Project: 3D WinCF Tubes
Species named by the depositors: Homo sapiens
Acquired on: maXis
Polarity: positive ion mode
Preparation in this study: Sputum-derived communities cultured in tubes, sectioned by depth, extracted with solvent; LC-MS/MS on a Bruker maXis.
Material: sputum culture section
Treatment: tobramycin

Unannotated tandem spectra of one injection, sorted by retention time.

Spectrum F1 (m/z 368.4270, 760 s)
[
97.0855 | 14%
130.0995 | 11%
152.8455 | 12%
162.0510 | 9%
190.0996 | 9%
213.0873 | 8%
229.2465 | 15%
268.2722 | 8%
271.1942 | 7%
282.1279 | 11%
312.1735 | 10%
324.1946 | 12%
324.3288 | 18%
324.3831 | 8%
366.3370 | 20%
368.4265 | 100%
]

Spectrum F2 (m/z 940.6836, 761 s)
[
57.9873 | 20%
102.0941 | 25%
216.1568 | 15%
258.7277 | 17%
270.0072 | 13%
279.0944 | 16%
318.1693 | 15%
328.1461 | 14%
345.2074 | 19%
375.1666 | 16%
392.1805 | 29%
394.1760 | 16%
409.2113 | 17%
506.3073 | 15%
586.5246 | 15%
658.5402 | 16%
659.5200 | 13%
745.5560 | 14%
786.1298 | 13%
808.5706 | 15%
809.5828 | 14%
940.6847 | 100%
]

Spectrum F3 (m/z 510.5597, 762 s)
[
104.9740 | 14%
162.0454 | 14%
184.8920 | 12%
228.2355 | 13%
254.2814 | 19%
255.2502 | 11%
256.2611 | 13%
258.2794 | 13%
270.3147 | 21%
273.0361 | 11%
282.2774 | 16%
282.3173 | 31%
284.2947 | 12%
286.3076 | 12%
303.1594 | 14%
318.8777 | 13%
462.1585 | 13%
469.0084 | 12%
492.5502 | 21%
508.5799 | 100%
508.6685 | 14%
510.5582 | 62%
]

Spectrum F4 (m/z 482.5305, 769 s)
[
85.0479 | 8%
113.9911 | 9%
176.0723 | 8%
176.1013 | 9%
210.0483 | 9%
226.2552 | 17%
241.2612 | 9%
242.2812 | 8%
254.2859 | 22%
255.2940 | 8%
257.3065 | 9%
258.2819 | 14%
282.3105 | 12%
288.1730 | 9%
315.0986 | 15%
394.4282 | 8%
409.4602 | 8%
411.2481 | 10%
465.5287 | 18%
466.5267 | 8%
480.5505 | 100%
482.5336 | 53%
]

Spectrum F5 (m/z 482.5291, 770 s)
[
134.0189 | 10%
162.9978 | 8%
176.0639 | 9%
227.2670 | 9%
229.2668 | 9%
240.2661 | 9%
254.2889 | 17%
255.2911 | 9%
258.2727 | 10%
260.2832 | 9%
268.3007 | 9%
284.3082 | 9%
316.1927 | 8%
333.0678 | 12%
409.4754 | 9%
420.9993 | 10%
424.3751 | 9%
464.5226 | 25%
479.9763 | 12%
480.1985 | 8%
480.5515 | 75%
482.5293 | 100%
]

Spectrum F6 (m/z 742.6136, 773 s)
[
84.0459 | 11%
135.1164 | 13%
141.0634 | 11%
151.0795 | 23%
164.0097 | 13%
169.0559 | 24%
195.0646 | 19%
197.0777 | 25%
209.1439 | 12%
216.9251 | 20%
221.0478 | 18%
239.0547 | 29%
241.0705 | 100%
242.0744 | 13%
243.0762 | 11%
257.0732 | 12%
408.9400 | 13%
483.3262 | 20%
603.5023 | 12%
633.4338 | 15%
722.5252 | 12%
739.4890 | 14%
]

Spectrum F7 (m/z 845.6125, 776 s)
[
207.1028 | 4%
208.0422 | 3%
234.0934 | 3%
252.1051 | 3%
261.0742 | 3%
262.0764 | 3%
279.0849 | 15%
280.0893 | 4%
281.0942 | 6%
297.1002 | 14%
298.1042 | 7%
393.2193 | 3%
473.3418 | 3%
673.5247 | 3%
780.5565 | 5%
782.5682 | 3%
785.6077 | 6%
786.5975 | 4%
842.6562 | 4%
843.1812 | 3%
843.6449 | 5%
845.6115 | 100%
]

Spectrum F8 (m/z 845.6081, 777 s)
[
87.0446 | 4%
138.0997 | 7%
146.9795 | 5%
180.1116 | 5%
181.1314 | 6%
182.0883 | 4%
183.1220 | 5%
184.0841 | 4%
208.0999 | 5%
234.0865 | 4%
235.0925 | 5%
261.0808 | 5%
279.0844 | 16%
280.0898 | 5%
297.0974 | 14%
617.5074 | 5%
673.4656 | 4%
674.4900 | 4%
782.5727 | 5%
842.6499 | 11%
843.6447 | 4%
845.6074 | 100%
]

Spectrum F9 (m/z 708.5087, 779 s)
[
101.0738 | 7%
157.0884 | 6%
324.0699 | 7%
342.2939 | 6%
374.9263 | 6%
429.2652 | 6%
495.2630 | 79%
496.2680 | 23%
497.2755 | 6%
498.2852 | 8%
551.3252 | 70%
551.4065 | 7%
552.3311 | 33%
607.3881 | 90%
608.3881 | 41%
608.9736 | 6%
609.3902 | 8%
610.3992 | 6%
663.4519 | 100%
664.4534 | 33%
665.4465 | 7%
708.5139 | 7%
]

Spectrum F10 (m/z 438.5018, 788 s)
[
90.9753 | 6%
155.9719 | 7%
158.9529 | 6%
164.0047 | 6%
178.0714 | 5%
184.8891 | 6%
186.2268 | 11%
190.0165 | 7%
213.1038 | 7%
214.2522 | 10%
239.1408 | 6%
240.2703 | 8%
242.1412 | 7%
242.2804 | 15%
257.0379 | 7%
270.3167 | 7%
305.0726 | 6%
323.1870 | 6%
374.8574 | 6%
426.4040 | 8%
435.2957 | 6%
438.5024 | 100%
]

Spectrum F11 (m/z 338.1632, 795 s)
[
107.0585 | 17%
124.0892 | 12%
131.0670 | 11%
148.0882 | 9%
172.0874 | 25%
184.0851 | 9%
205.8145 | 9%
214.1006 | 13%
215.0945 | 12%
216.0892 | 13%
227.1292 | 9%
238.1036 | 10%
253.1400 | 10%
254.1471 | 26%
255.1292 | 19%
278.1436 | 9%
280.1178 | 8%
295.1592 | 8%
296.1517 | 100%
297.1506 | 17%
319.1644 | 23%
336.1920 | 15%
]

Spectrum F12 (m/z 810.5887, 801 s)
[
59.9087 | 12%
140.0715 | 15%
146.9796 | 11%
184.0742 | 100%
185.0723 | 13%
187.0799 | 13%
204.0840 | 11%
236.9098 | 12%
265.2165 | 12%
267.9851 | 11%
370.8758 | 11%
458.2017 | 13%
495.5660 | 11%
584.6423 | 12%
586.5327 | 12%
626.5145 | 11%
668.6108 | 11%
706.8340 | 14%
747.9725 | 11%
760.0903 | 11%
808.5544 | 12%
810.5968 | 23%
]
